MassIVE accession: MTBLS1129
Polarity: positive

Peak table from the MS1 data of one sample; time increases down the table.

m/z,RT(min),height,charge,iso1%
631.966,4.08,7.7e4,-,-
783.980,4.08,7.6e4,-,-
618.959,4.08,6.9e4,1,53
773.459,4.08,6.6e4,2,97
626.566,4.08,6.1e4,-,-
607.173,4.08,6.0e4,-,-
633.769,4.08,5.9e4,-,-
627.366,4.08,5.4e4,-,-
777.977,4.08,5.4e4,-,-
527.675,4.08,5.3e4,-,-
615.557,4.08,5.1e4,-,-
522.154,4.08,5.0e4,-,-
623.961,4.08,5.0e4,-,-
628.364,4.08,4.1e4,-,-
505.977,4.08,4.1e4,-,-
521.326,4.08,3.6e4,-,-
628.566,4.08,3.5e4,-,-
758.947,4.08,2.9e4,-,-
632.167,4.09,9.5e4,1,61
526.324,4.09,9.4e4,3,59
621.190,4.09,9.4e4,-,-
632.568,4.09,8.6e4,-,-
525.321,4.09,8.4e4,3,99
793.748,4.09,8.2e4,-,-
625.788,4.09,7.9e4,-,-
627.765,4.09,7.6e4,-,-
634.572,4.09,7.3e4,-,-
520.652,4.09,7.1e4,-,-
630.969,4.09,6.9e4,-,-
532.169,4.09,6.7e4,-,-
632.769,4.09,6.6e4,-,-
527.512,4.09,6.4e4,-,-
784.966,4.09,6.4e4,-,-
536.827,4.09,6.1e4,-,-
633.970,4.09,5.7e4,-,-
642.774,4.09,5.6e4,-,-
535.178,4.09,5.3e4,-,-
533.306,4.09,4.0e4,-,-
641.373,4.09,9.9e4,-,-
533.663,4.09,8.4e4,-,-
535.016,4.09,7.8e4,-,-
640.773,4.09,7.8e4,-,-
540.815,4.09,7.7e4,-,-
532.015,4.09,6.9e4,-,-
639.774,4.09,6.8e4,-,-
642.576,4.09,6.8e4,-,-
538.324,4.09,6.3e4,-,-
644.175,4.09,6.0e4,-,-
795.970,4.09,6.0e4,-,-
788.983,4.09,5.9e4,2,56
636.372,4.09,5.7e4,-,-
643.172,4.09,4.9e4,-,-
644.975,4.09,4.6e4,-,-
637.369,4.09,4.3e4,-,-
534.308,4.09,4.3e4,-,-
582.359,4.09,3.7e4,-,-
736.952,4.09,3.0e4,-,-
649.775,4.10,8.9e4,-,-
544.495,4.10,8.5e4,3,88
542.021,4.10,8.4e4,2,78
803.999,4.10,8.3e4,2,154
653.181,4.10,7.7e4,-,-
647.603,4.10,7.4e4,-,-
537.313,4.10,7.4e4,-,-
645.373,4.10,7.3e4,1,49
537.659,4.10,7.2e4,-,-
539.518,4.10,7.1e4,-,-
539.170,4.10,7.1e4,2,82
649.577,4.10,6.8e4,-,-
546.838,4.10,6.7e4,-,-
637.772,4.10,6.5e4,-,-
641.575,4.10,6.3e4,-,-
652.981,4.10,5.8e4,1,59
541.655,4.10,5.7e4,-,-
544.313,4.10,5.7e4,-,-
806.978,4.10,5.4e4,-,-
780.458,4.10,5.2e4,-,-
548.674,4.10,5.0e4,-,-
653.782,4.10,4.8e4,-,-
541.814,4.10,4.8e4,-,-
651.978,4.10,4.6e4,-,-
651.780,4.10,4.6e4,-,-
541.167,4.10,9.7e4,-,-
645.578,4.10,9.6e4,1,48
638.795,4.10,8.4e4,-,-
650.177,4.10,8.3e4,-,-
548.165,4.10,8.2e4,-,-
552.161,4.10,8.1e4,-,-
816.247,4.10,7.6e4,2,136
535.328,4.10,7.6e4,-,-
658.982,4.10,7.2e4,-,-
815.005,4.10,7.1e4,-,-
546.521,4.10,6.4e4,2,79
650.380,4.10,6.2e4,-,-
550.818,4.10,6.1e4,-,-
633.593,4.10,6.1e4,-,-
545.316,4.10,5.8e4,-,-
817.739,4.10,5.7e4,-,-
554.322,4.10,5.0e4,-,-
651.377,4.10,5.0e4,-,-
661.785,4.10,4.4e4,-,-
660.585,4.10,4.2e4,-,-
660.786,4.10,4.0e4,-,-
554.027,4.11,9.7e4,2,45
661.414,4.11,9.6e4,-,-
554.181,4.11,9.5e4,-,-
559.325,4.11,9.4e4,-,-
654.603,4.11,9.3e4,-,-
658.583,4.11,9.0e4,-,-
556.854,4.11,8.8e4,3,92
542.664,4.11,8.7e4,-,-
551.819,4.11,8.6e4,2,57
558.014,4.11,8.3e4,-,-
662.986,4.11,6.7e4,-,-
658.383,4.11,6.6e4,1,58
556.323,4.11,5.8e4,-,-
654.179,4.11,5.8e4,1,64
667.187,4.11,4.7e4,-,-
810.997,4.11,4.6e4,-,-
659.183,4.11,4.3e4,-,-
802.476,4.11,4.1e4,-,-
662.584,4.11,4.0e4,-,-
548.819,4.11,4.0e4,-,-
559.171,4.12,1.0e5,-,-
670.221,4.12,9.9e4,-,-
561.352,4.12,9.6e4,3,78
662.201,4.12,9.5e4,-,-
667.592,4.12,9.4e4,-,-
667.389,4.12,8.9e4,-,-
564.358,4.12,8.7e4,-,-
561.532,4.12,8.5e4,-,-
566.509,4.12,7.9e4,3,102
670.796,4.12,7.7e4,-,-
547.170,4.12,7.5e4,-,-
667.790,4.12,7.2e4,-,-
675.798,4.12,7.0e4,-,-
723.444,4.12,6.8e4,-,-
562.823,4.12,6.5e4,2,66
826.761,4.12,6.2e4,2,123
558.843,4.12,6.0e4,-,-
661.986,4.12,5.7e4,-,-
566.324,4.12,5.2e4,-,-
561.825,4.12,4.9e4,-,-
943.572,4.12,3.4e4,-,-
671.010,4.12,9.5e4,-,-
670.411,4.12,8.4e4,-,-
561.184,4.12,8.2e4,2,91
573.831,4.12,7.9e4,2,52
665.217,4.12,7.6e4,-,-
676.196,4.12,7.5e4,-,-
663.207,4.12,7.5e4,-,-
676.595,4.12,6.9e4,-,-
837.019,4.12,6.2e4,-,-
828.495,4.12,6.0e4,-,-
680.400,4.12,5.9e4,-,-
838.263,4.12,5.8e4,2,140
668.992,4.12,5.2e4,-,-
671.392,4.12,5.0e4,-,-
567.327,4.12,4.9e4,-,-
674.994,4.12,4.2e4,-,-
824.489,4.12,4.0e4,-,-
459.279,4.12,3.9e4,-,-
406.247,4.12,3.3e4,-,-
568.860,4.13,9.4e4,-,-
837.270,4.13,9.3e4,2,67
676.398,4.13,9.1e4,-,-
848.276,4.13,9.0e4,-,-
849.517,4.13,8.8e4,-,-
564.033,4.13,8.6e4,-,-
573.523,4.13,8.6e4,-,-
688.619,4.13,8.3e4,-,-
685.203,4.13,8.3e4,-,-
569.182,4.13,8.3e4,-,-
680.000,4.13,8.2e4,-,-
679.809,4.13,8.1e4,-,-
550.007,4.13,8.0e4,-,-
571.361,4.13,7.7e4,-,-
679.601,4.13,7.6e4,1,68
569.035,4.13,7.6e4,-,-
849.764,4.13,7.4e4,-,-
811.491,4.13,7.1e4,-,-
677.399,4.13,7.1e4,-,-
685.400,4.13,6.9e4,-,-
560.341,4.13,6.7e4,-,-
855.516,4.13,6.5e4,-,-
199.125,4.13,6.5e4,-,-
568.537,4.13,6.4e4,-,-
577.334,4.13,6.3e4,-,-
684.800,4.13,5.4e4,-,-
563.673,4.13,5.0e4,-,-
848.025,4.13,5.0e4,2,153
574.829,4.13,4.7e4,-,-
353.220,4.13,4.6e4,-,-
677.799,4.13,4.6e4,-,-
560.825,4.13,4.5e4,-,-
686.601,4.13,4.5e4,-,-
428.263,4.13,3.6e4,-,-
696.429,4.13,9.7e4,-,-
583.366,4.13,9.7e4,-,-
859.282,4.13,9.2e4,-,-
570.177,4.13,8.6e4,2,102
584.840,4.13,7.6e4,2,77
688.403,4.13,7.5e4,-,-
309.190,4.13,7.5e4,-,-
859.534,4.13,7.4e4,-,-
686.402,4.13,6.8e4,-,-
583.842,4.13,6.5e4,-,-
571.177,4.13,6.3e4,-,-
689.402,4.13,5.9e4,-,-
582.686,4.13,5.9e4,-,-
694.004,4.13,5.3e4,-,-
577.519,4.13,5.2e4,-,-
681.399,4.13,4.7e4,-,-
581.837,4.13,4.5e4,-,-
578.189,4.13,3.8e4,-,-
582.339,4.14,8.8e4,2,56
581.520,4.14,8.3e4,-,-
705.241,4.14,7.9e4,-,-
870.290,4.14,7.8e4,-,-
588.519,4.14,7.4e4,-,-
870.539,4.14,7.4e4,-,-
575.182,4.14,7.1e4,2,83
871.529,4.14,7.1e4,-,-
584.693,4.14,7.1e4,-,-
585.682,4.14,6.8e4,-,-
693.804,4.14,6.7e4,-,-
588.339,4.14,6.5e4,-,-
702.807,4.14,6.1e4,-,-
684.999,4.14,6.0e4,-,-
594.844,4.14,5.8e4,-,-
494.300,4.14,5.8e4,-,-
582.542,4.14,5.2e4,-,-
702.411,4.14,5.2e4,-,-
689.600,4.14,4.9e4,-,-
287.177,4.14,4.7e4,-,-
353.214,4.14,4.4e4,-,-
871.279,4.14,4.2e4,-,-
695.405,4.14,4.2e4,-,-
710.039,4.14,9.8e4,-,-
700.241,4.14,9.5e4,-,-
593.371,4.14,9.2e4,3,173
583.199,4.14,9.1e4,-,-
579.360,4.14,8.9e4,-,-
710.433,4.14,8.8e4,-,-
133.085,4.14,8.2e4,-,-
697.409,4.14,7.4e4,-,-
591.844,4.14,7.1e4,-,-
589.342,4.14,7.1e4,2,62
881.541,4.14,7.0e4,-,-
585.840,4.14,7.0e4,-,-
882.534,4.14,6.8e4,2,57
714.438,4.14,6.4e4,-,-
702.612,4.14,6.3e4,-,-
590.552,4.14,6.3e4,-,-
691.633,4.14,6.2e4,-,-
698.409,4.14,6.0e4,-,-
598.347,4.14,5.8e4,-,-
706.416,4.14,5.3e4,-,-
698.610,4.14,5.2e4,-,-
711.034,4.14,5.0e4,-,-
899.544,4.14,4.9e4,-,-
592.844,4.14,4.8e4,-,-
703.008,4.14,4.7e4,-,-
715.419,4.14,4.1e4,-,-
450.274,4.14,3.6e4,-,-
595.847,4.15,9.9e4,2,58
592.197,4.15,9.3e4,-,-
592.362,4.15,9.3e4,-,-
717.854,4.15,8.9e4,-,-
603.533,4.15,8.8e4,-,-
591.049,4.15,8.6e4,-,-
599.349,4.15,7.0e4,-,-
711.416,4.15,6.9e4,-,-
593.194,4.15,6.6e4,-,-
892.302,4.15,6.6e4,-,-
503.309,4.15,6.5e4,-,-
717.249,4.15,6.5e4,-,-
892.561,4.15,6.2e4,-,-
714.042,4.15,6.1e4,-,-
604.852,4.15,6.1e4,-,-
711.614,4.15,5.8e4,1,54
516.318,4.15,5.6e4,-,-
605.849,4.15,5.3e4,-,-
600.346,4.15,5.2e4,-,-
893.793,4.15,5.2e4,-,-
718.052,4.15,4.6e4,-,-
720.623,4.15,4.4e4,-,-
711.816,4.15,4.4e4,-,-
727.650,4.15,9.4e4,-,-
608.061,4.15,9.4e4,3,139
606.038,4.15,8.5e4,-,-
610.855,4.15,8.5e4,-,-
605.376,4.15,8.5e4,3,107
603.348,4.15,7.5e4,-,-
610.355,4.15,6.9e4,-,-
903.312,4.15,6.6e4,-,-
600.053,4.15,6.5e4,-,-
719.226,4.15,6.5e4,-,-
606.851,4.15,6.1e4,2,86
903.559,4.15,5.4e4,-,-
601.347,4.15,5.2e4,-,-
745.451,4.15,5.1e4,-,-
720.421,4.15,4.8e4,-,-
472.288,4.15,3.6e4,-,-
735.852,4.16,9.7e4,-,-
728.446,4.16,9.7e4,-,-
726.656,4.16,8.3e4,-,-
613.062,4.16,6.8e4,-,-
605.203,4.16,6.7e4,-,-
607.038,4.16,6.6e4,-,-
737.447,4.16,6.4e4,-,-
607.698,4.16,5.3e4,-,-
729.427,4.16,5.3e4,-,-
617.856,4.16,5.1e4,2,72
621.361,4.16,4.6e4,-,-
612.353,4.16,3.9e4,-,-
622.359,4.16,3.7e4,-,-
721.424,4.16,3.6e4,-,-
621.046,4.16,9.8e4,-,-
627.725,4.16,8.7e4,-,-
745.258,4.16,8.7e4,-,-
735.464,4.16,8.4e4,-,-
618.205,4.16,7.9e4,-,-
618.043,4.16,7.2e4,-,-
614.377,4.16,6.8e4,3,118
925.571,4.16,6.3e4,-,-
914.569,4.16,6.1e4,-,-
619.215,4.16,5.3e4,-,-
925.325,4.16,5.2e4,2,80
740.458,4.16,5.0e4,-,-
758.467,4.16,4.5e4,-,-
620.568,4.16,4.2e4,-,-
619.862,4.16,4.1e4,-,-
615.204,4.16,3.5e4,-,-
634.891,4.17,9.1e4,2,113
622.729,4.17,9.0e4,-,-
624.223,4.17,8.6e4,-,-
744.660,4.17,8.4e4,-,-
752.672,4.17,8.2e4,-,-
615.382,4.17,7.4e4,2,88
754.661,4.17,6.3e4,-,-
635.872,4.17,6.0e4,2,109
754.067,4.17,6.0e4,-,-
538.609,4.17,5.8e4,-,-
543.483,4.17,5.7e4,-,-
745.643,4.17,5.4e4,-,-
534.762,4.17,5.4e4,-,-
741.437,4.17,5.1e4,-,-
627.868,4.17,5.0e4,-,-
936.577,4.17,4.9e4,-,-
936.325,4.17,4.9e4,-,-
626.218,4.17,4.3e4,2,117
541.048,4.17,4.2e4,-,-
937.565,4.17,4.0e4,-,-
639.560,4.17,9.3e4,-,-
639.075,4.17,9.1e4,-,-
752.870,4.17,8.6e4,-,-
632.717,4.17,8.5e4,-,-
624.379,4.17,8.1e4,-,-
762.665,4.17,8.1e4,-,-
630.075,4.17,7.9e4,-,-
640.222,4.17,7.3e4,-,-
550.480,4.17,6.9e4,-,-
629.049,4.17,6.8e4,-,-
632.867,4.17,6.8e4,1,64
753.463,4.17,6.7e4,-,-
549.923,4.17,6.5e4,-,-
626.381,4.17,6.4e4,-,-
762.270,4.17,6.0e4,-,-
544.905,4.17,5.5e4,-,-
628.868,4.17,4.8e4,-,-
642.374,4.17,4.2e4,-,-
947.331,4.17,4.1e4,-,-
947.585,4.17,4.0e4,-,-
755.443,4.17,3.8e4,-,-
629.714,4.17,3.7e4,-,-
554.322,4.17,3.7e4,-,-
554.472,4.17,3.6e4,-,-
546.771,4.17,3.4e4,-,-
948.821,4.17,3.1e4,-,-
635.726,4.18,9.0e4,2,57
761.470,4.18,8.6e4,-,-
644.735,4.18,8.4e4,2,128
644.905,4.18,8.3e4,3,130
635.554,4.18,7.8e4,-,-
762.466,4.18,7.7e4,-,-
635.077,4.18,7.4e4,-,-
770.482,4.18,7.4e4,-,-
556.774,4.18,7.1e4,-,-
771.474,4.18,7.0e4,-,-
550.623,4.18,6.7e4,-,-
770.279,4.18,6.3e4,-,-
553.625,4.18,6.3e4,-,-
623.384,4.18,6.2e4,-,-
639.872,4.18,5.8e4,2,71
642.889,4.18,5.8e4,-,-
656.907,4.18,5.5e4,-,-
780.470,4.18,5.3e4,-,-
771.675,4.18,5.3e4,-,-
762.870,4.18,5.1e4,-,-
